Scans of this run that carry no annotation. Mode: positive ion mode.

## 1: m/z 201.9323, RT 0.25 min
M/Z  I
85.0282  1000
144.0982  129
158.1275  127
129.0774  56
84.0810  49
126.0172  47
102.0925  46
86.0308  36
145.0481  35

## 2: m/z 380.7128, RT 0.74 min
M/Z  I
252.0715  1000
162.0755  247
188.0545  190
192.0497  183
136.0609  167
234.0608  147
206.0657  123
253.0722  40

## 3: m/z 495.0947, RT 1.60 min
M/Z  I
361.0581  1000
245.0317  770
227.0220  310
209.0137  255
343.0510  230
362.0620  119
190.9994  102
263.0439  87
246.0376  81
301.0554  43

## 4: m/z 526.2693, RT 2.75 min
M/Z  I
173.1278  1000
244.1629  511
136.0737  427
328.1111  302
346.1230  282
245.0750  228
147.1100  202
217.0780  176
217.1187  164
314.1722  150

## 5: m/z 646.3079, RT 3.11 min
M/Z  I
230.1118  1000
213.0846  200
231.1138  168
473.2255  159
86.0965  136
133.0590  107
227.1023  105
312.1508  98
356.1403  86
329.1823  77

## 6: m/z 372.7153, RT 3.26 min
M/Z  I
329.1903  1000
241.1287  674
86.0964  448
286.1511  397
312.1659  379
258.1533  274
112.0861  197
110.0703  167
70.0669  157
132.1010  154

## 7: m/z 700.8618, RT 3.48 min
M/Z  I
229.1537  1000
183.1475  184
249.1591  172
230.1569  137
136.0746  131
277.1526  127
316.1856  106
211.1435  72
282.1782  67
328.1669  65

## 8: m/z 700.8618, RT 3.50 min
M/Z  I
229.1530  1000
136.0737  203
249.1578  169
230.1564  154
183.1474  145
277.1550  139
211.1428  130
282.1809  103
316.1856  96
374.2074  76

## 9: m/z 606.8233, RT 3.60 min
M/Z  I
279.1326  1000
187.1429  487
215.1387  379
280.1346  218
120.0787  110
86.0969  107
159.0915  101
229.1533  96
188.1454  82
392.2130  82

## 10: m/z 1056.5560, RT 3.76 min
M/Z  I
843.4466  1000
1056.5573  914
397.2068  445
844.4465  428
284.1226  355
496.2777  260
610.3196  215
625.3177  207
709.3880  191
838.4297  117

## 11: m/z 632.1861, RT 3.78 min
M/Z  I
534.2196  1000
535.2234  322
552.2250  129
536.2191  89
553.2315  32

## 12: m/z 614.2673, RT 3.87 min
M/Z  I
462.2666  1000
536.2363  374
463.2698  309
337.2518  290
502.2603  264
520.2695  243
484.2470  224
148.0024  218
480.2751  163
395.2533  129

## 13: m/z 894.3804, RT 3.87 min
M/Z  I
462.2657  1000
480.2771  394
463.2698  292
498.2871  238
337.2510  167
481.2820  108
499.2907  77
464.2667  64
482.2813  46
516.2972  36

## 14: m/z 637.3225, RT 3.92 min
M/Z  I
536.2346  1000
537.2397  416
166.0847  253
301.1539  239
319.1634  229
194.0789  196
273.1576  144
542.2515  126
148.0738  108
538.2384  103

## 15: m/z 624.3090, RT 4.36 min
M/Z  I
622.0289  1000
540.0061  112
477.9890  47
558.0166  42

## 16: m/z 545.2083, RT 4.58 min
M/Z  I
429.2994  1000
430.3029  295
411.2885  212
393.2788  79
527.1977  65
412.2919  63
429.2307  48
394.2834  45
145.1003  43
270.1907  40

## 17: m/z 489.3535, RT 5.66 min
M/Z  I
489.3539  1000
486.3168  184
447.2409  80
465.2479  77
487.3383  57
487.2932  47

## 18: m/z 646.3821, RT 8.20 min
M/Z  I
217.1210  1000
325.2158  944
261.1462  571
326.2195  262
161.0582  236
218.1231  129
262.1517  82
367.2230  56
205.0864  54
175.1117  48

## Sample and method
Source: Mus musculus
Instrument: impact
Method: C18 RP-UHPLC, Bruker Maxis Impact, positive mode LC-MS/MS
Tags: GNPS, Metabolomics, mus musculus
MassIVE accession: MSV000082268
